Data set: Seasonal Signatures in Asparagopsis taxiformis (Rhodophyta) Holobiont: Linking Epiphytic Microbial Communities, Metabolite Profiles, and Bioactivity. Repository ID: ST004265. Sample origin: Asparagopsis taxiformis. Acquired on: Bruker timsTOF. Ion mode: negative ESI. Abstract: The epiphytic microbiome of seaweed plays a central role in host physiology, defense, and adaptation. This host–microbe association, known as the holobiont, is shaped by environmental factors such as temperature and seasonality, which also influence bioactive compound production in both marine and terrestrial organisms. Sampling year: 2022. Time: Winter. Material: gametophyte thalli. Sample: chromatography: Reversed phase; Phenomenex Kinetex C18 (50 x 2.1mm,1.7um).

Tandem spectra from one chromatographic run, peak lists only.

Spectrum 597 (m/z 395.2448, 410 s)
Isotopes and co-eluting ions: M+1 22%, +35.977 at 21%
mz,intensity
277.1832,100
288.8831,39
311.1706,66
395.2408,85

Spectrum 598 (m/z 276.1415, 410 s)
mz,intensity
276.6405,100

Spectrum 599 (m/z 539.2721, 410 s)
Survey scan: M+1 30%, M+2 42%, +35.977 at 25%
mz,intensity
459.3157,100
460.3187,19
461.3294,41

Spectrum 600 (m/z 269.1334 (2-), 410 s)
mz,intensity
109.9669,2
188.9377,3
222.9173,4
235.9073,2
269.1336,100
270.6437,8
271.1433,2
271.6439,2
272.1455,2
441.3051,17
442.3100,4
443.3159,8
444.3214,2
446.3898,3

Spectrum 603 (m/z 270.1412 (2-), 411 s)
mz,intensity
188.9381,5
206.9488,5
270.1405,100
272.6336,2
441.3055,12
442.3036,5
443.3188,21
444.3232,3
482.5290,3

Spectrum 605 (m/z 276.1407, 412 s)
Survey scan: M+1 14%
mz,intensity
190.9452,100

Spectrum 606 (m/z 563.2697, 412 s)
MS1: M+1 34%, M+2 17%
mz,intensity
561.2551,40
563.2709,100

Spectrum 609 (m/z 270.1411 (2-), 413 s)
mz,intensity
150.7591,1
188.9403,3
206.9492,2
207.0726,1
228.9294,1
270.1412,100
271.6439,4
279.9238,1
441.2996,2
442.3109,2
443.3210,20
444.3243,5
445.3196,2
483.0021,1

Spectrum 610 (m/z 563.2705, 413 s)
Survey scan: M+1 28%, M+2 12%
mz,intensity
269.1313,10
270.1413,14
563.2720,100

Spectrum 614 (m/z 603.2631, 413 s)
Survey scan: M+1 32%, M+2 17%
mz,intensity
162.5653,96
563.2663,100

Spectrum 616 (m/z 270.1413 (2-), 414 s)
mz,intensity
109.9692,1
163.1170,2
181.1256,1
188.9397,2
228.9333,1
270.1407,100
271.6424,7
272.1425,1
437.5983,1
441.3046,2
443.3199,17
444.3227,5
445.3190,2
461.5336,1

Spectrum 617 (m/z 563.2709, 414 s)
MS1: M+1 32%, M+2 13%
mz,intensity
270.6454,7
519.1616,9
563.2708,100

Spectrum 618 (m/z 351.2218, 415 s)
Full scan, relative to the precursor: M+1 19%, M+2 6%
mz,intensity
311.1690,3
351.2217,100

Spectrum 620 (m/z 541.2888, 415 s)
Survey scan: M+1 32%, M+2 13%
mz,intensity
270.2776,6
459.3126,6
460.3205,5
461.3309,100
462.3341,35
463.3326,11

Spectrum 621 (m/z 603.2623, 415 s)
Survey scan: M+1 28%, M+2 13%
mz,intensity
126.9034,86
299.0461,100
563.2558,93
563.2777,88
564.2773,77

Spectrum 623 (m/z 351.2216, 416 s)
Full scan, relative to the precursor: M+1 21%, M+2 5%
mz,intensity
351.2211,100

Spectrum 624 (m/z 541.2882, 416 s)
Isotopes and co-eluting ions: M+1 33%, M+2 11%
mz,intensity
270.1434,7
460.3157,7
461.3319,100
462.3345,20
463.3153,5

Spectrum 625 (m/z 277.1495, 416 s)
mz,intensity
277.1461,100

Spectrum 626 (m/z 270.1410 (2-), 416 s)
mz,intensity
151.0079,1
188.9384,4
228.9326,2
270.1413,100
271.6425,4
272.1450,3
333.9877,1
440.7604,2
443.2845,1
443.3206,22
444.3248,5
445.3247,2
473.3134,3

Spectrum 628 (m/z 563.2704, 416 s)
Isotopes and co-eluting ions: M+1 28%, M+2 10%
mz,intensity
519.1610,16
563.2708,100

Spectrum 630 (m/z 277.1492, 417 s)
mz,intensity
277.1473,100
277.6485,52

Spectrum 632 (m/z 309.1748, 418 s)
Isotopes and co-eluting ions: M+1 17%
mz,intensity
183.0132,24
278.1533,22
309.1743,100

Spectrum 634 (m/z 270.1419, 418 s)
mz,intensity
206.9522,24
270.1423,100

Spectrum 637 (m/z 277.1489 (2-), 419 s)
mz,intensity
277.1498,100
278.6507,2
457.3371,18
458.3380,3

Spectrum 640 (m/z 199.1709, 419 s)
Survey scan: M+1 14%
mz,intensity
199.1713,100

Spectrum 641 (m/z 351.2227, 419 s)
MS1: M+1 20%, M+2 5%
mz,intensity
244.9008,5
351.2209,100

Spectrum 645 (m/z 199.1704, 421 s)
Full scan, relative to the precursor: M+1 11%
mz,intensity
199.1711,100

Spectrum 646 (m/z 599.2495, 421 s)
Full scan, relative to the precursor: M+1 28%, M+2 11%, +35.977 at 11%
mz,intensity
182.9934,20
204.9797,35
246.9919,45
277.1495,22
303.0170,50
315.0577,19
381.1697,31
423.1806,100
424.1872,29

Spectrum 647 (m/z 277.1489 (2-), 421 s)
mz,intensity
212.2458,1
227.1071,2
277.1491,100
279.1467,1
457.3352,14
458.3392,5

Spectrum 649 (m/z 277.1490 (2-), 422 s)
mz,intensity
165.0233,1
208.0684,1
217.1139,1
218.1152,1
221.0836,1
249.1205,1
258.7588,1
277.1490,100
279.6459,1
457.3370,9
458.3404,4
459.3327,1
465.9029,1
476.1159,1

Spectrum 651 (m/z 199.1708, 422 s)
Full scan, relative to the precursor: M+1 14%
mz,intensity
199.1713,100

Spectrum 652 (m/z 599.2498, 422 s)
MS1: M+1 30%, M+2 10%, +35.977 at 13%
mz,intensity
122.9753,100
182.9988,65
204.9781,81
228.9853,33
277.1440,34
303.0186,59
381.1740,52
423.1866,61
582.2302,32
599.2567,51

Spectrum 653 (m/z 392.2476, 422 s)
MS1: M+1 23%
mz,intensity
392.2472,100

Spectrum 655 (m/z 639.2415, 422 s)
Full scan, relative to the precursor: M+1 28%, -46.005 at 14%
mz,intensity
277.1505,87
505.1823,48
555.2842,100
556.2962,48

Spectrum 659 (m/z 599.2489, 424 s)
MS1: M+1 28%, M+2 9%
mz,intensity
113.0234,26
122.9752,68
204.9812,44
246.9921,42
277.1492,100
303.0175,43
304.0229,31
321.0223,34
423.1797,74

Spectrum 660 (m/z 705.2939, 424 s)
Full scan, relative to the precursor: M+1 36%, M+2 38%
mz,intensity
687.2767,27
688.2911,37
705.2953,100

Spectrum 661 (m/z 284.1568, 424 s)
mz,intensity
284.1595,100

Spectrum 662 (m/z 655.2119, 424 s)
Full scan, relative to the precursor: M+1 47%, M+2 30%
mz,intensity
116.9285,41
278.1481,44
475.3499,38
537.2454,26
555.2843,31
655.2098,100

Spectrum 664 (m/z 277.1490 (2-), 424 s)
mz,intensity
277.1487,100
278.6496,2
279.1503,1
457.3366,11
458.3379,3

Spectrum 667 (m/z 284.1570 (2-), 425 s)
mz,intensity
109.9670,3
284.1552,100
285.6597,7
287.2220,12
303.1601,3
471.3517,13

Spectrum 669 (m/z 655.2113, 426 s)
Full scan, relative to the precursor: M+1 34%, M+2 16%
mz,intensity
270.1400,14
475.3404,15
619.1877,14
655.2117,100

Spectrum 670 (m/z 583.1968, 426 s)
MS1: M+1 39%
mz,intensity
152.9961,23
253.9328,23
277.1488,24
284.1568,25
534.1639,23
581.1849,61
583.1944,100

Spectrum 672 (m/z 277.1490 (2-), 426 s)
mz,intensity
274.1834,1
277.1489,100
278.6493,4
455.1104,1
457.3365,12
458.3396,3
459.3340,1
478.9013,1

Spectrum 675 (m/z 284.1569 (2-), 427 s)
mz,intensity
207.0719,2
282.1577,2
284.1572,100
286.1624,2
286.2139,1
287.2248,6
346.6503,2
471.3514,11
472.3495,3
473.3617,2

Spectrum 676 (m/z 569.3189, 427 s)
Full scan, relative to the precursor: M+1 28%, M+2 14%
mz,intensity
277.1492,17
489.3635,100
490.3659,41

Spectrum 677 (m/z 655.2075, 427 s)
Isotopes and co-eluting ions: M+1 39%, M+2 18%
mz,intensity
116.9275,61
284.1589,46
285.1488,64
655.2130,100

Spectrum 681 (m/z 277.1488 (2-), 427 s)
mz,intensity
277.1489,100
278.6500,4
279.1452,2
439.1166,1
457.3364,11
458.3400,4
458.4071,1
459.3368,1
464.1060,1
486.9668,1
499.7647,1

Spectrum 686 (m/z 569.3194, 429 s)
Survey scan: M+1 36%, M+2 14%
mz,intensity
489.3344,8
489.3628,100
490.3652,16

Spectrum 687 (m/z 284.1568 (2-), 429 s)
mz,intensity
221.0878,1
241.2212,1
284.1567,100
286.1621,2
287.2221,3
452.0758,1
471.3527,7
472.3554,3
473.0896,1

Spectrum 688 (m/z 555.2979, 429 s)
mz,intensity
225.0079,41
299.0433,8
475.3470,100
476.3463,21

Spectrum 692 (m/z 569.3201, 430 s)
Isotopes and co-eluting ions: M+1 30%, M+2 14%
mz,intensity
489.3618,100
490.3651,28
491.3639,13

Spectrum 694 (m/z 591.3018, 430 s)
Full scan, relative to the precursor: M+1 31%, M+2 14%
mz,intensity
275.0753,9
284.1529,10
285.1541,17
299.0394,17
591.3026,100

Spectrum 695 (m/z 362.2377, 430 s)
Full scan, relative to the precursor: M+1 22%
mz,intensity
284.1606,10
362.2375,100

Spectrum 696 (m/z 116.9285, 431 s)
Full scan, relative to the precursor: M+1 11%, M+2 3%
mz,intensity
116.9286,100

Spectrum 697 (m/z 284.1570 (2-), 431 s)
mz,intensity
284.1568,100
285.6588,5
286.1580,1
287.2246,1
450.0238,1
471.3521,7
472.3538,3
473.3510,1

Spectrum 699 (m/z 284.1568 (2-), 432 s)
mz,intensity
190.6478,1
241.2159,1
284.1566,100
286.1585,1
287.2245,1
471.3504,5
472.3500,2
478.0287,1

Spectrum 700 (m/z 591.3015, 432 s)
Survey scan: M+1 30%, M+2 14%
mz,intensity
299.0423,9
591.2986,100

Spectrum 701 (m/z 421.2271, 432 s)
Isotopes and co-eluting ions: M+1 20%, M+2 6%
mz,intensity
421.2243,100

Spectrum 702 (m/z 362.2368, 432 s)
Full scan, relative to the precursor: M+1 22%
mz,intensity
284.6553,23
362.2367,100

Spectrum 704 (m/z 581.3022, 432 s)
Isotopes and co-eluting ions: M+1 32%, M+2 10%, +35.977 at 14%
mz,intensity
581.2990,100

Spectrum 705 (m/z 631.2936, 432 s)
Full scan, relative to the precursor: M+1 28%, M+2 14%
mz,intensity
591.3089,100

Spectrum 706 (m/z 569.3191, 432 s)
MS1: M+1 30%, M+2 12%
mz,intensity
275.2026,4
465.1335,5
489.3630,100
490.3668,32
491.3656,9

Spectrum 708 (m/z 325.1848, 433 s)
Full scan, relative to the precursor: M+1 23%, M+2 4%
mz,intensity
183.0118,9
325.1847,100

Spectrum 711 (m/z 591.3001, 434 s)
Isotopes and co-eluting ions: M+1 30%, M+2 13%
mz,intensity
142.9406,16
270.1424,10
591.3017,100

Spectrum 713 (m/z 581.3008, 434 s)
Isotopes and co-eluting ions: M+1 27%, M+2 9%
mz,intensity
116.9301,26
301.0268,33
581.3044,100

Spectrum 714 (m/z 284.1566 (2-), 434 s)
mz,intensity
242.8039,1
284.1566,100
285.6601,4
286.1562,1
287.2202,1
471.3505,6
472.3549,3
473.3522,1
474.3241,1
474.3557,1
505.0203,1

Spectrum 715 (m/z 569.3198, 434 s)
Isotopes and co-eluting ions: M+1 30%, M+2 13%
mz,intensity
253.0947,4
275.1946,7
284.1576,5
489.3039,4
489.3624,100
490.3649,31
491.3633,5

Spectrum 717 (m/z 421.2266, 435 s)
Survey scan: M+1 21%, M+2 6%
mz,intensity
421.2268,100

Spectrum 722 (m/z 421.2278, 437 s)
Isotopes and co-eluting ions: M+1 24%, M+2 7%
mz,intensity
420.2614,28
421.2283,100

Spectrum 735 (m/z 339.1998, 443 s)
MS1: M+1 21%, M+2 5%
mz,intensity
339.2018,100

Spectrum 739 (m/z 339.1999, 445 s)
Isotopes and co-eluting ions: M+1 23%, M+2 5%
mz,intensity
277.1512,6
339.1996,100

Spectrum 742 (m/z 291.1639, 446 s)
mz,intensity
220.1497,32
291.1649,100

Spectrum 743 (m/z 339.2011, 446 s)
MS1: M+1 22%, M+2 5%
mz,intensity
339.2010,100

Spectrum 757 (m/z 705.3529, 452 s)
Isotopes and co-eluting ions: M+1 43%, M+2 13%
mz,intensity
126.9052,35
705.3533,100

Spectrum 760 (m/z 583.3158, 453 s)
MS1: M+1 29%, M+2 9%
mz,intensity
148.9914,8
583.3157,100

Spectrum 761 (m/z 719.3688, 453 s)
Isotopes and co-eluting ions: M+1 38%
mz,intensity
126.9042,18
719.3638,100

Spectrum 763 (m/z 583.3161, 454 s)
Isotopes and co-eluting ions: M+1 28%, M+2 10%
mz,intensity
504.1068,6
583.3176,100

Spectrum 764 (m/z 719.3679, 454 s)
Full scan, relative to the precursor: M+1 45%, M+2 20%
mz,intensity
117.9254,32
719.3694,100

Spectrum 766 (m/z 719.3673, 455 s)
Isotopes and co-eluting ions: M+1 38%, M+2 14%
mz,intensity
719.3716,100

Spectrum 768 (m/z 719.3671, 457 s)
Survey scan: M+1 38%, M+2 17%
mz,intensity
719.3654,100

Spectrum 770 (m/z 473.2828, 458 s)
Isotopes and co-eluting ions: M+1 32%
mz,intensity
116.9300,17
136.8751,14
473.2844,100

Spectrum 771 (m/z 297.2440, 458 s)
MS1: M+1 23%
mz,intensity
279.2343,32
297.2425,100

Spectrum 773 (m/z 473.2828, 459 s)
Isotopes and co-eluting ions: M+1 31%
mz,intensity
116.9268,16
473.2815,100

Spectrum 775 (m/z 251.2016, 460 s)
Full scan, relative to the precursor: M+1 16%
mz,intensity
188.9414,100
206.1557,45
251.2019,40

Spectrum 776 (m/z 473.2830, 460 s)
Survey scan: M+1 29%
mz,intensity
116.9283,16
473.2836,100

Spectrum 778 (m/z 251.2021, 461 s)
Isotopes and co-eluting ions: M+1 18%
mz,intensity
162.9588,62
188.9375,83
251.2019,100

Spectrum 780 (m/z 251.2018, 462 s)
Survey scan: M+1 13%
mz,intensity
188.9393,100

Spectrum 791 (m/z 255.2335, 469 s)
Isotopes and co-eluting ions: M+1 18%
mz,intensity
255.2349,100

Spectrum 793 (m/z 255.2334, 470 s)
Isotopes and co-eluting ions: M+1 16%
mz,intensity
255.2328,100

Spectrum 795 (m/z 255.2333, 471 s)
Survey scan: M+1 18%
mz,intensity
255.2345,100

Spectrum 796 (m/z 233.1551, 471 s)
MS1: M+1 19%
mz,intensity
197.9086,8
233.1542,100
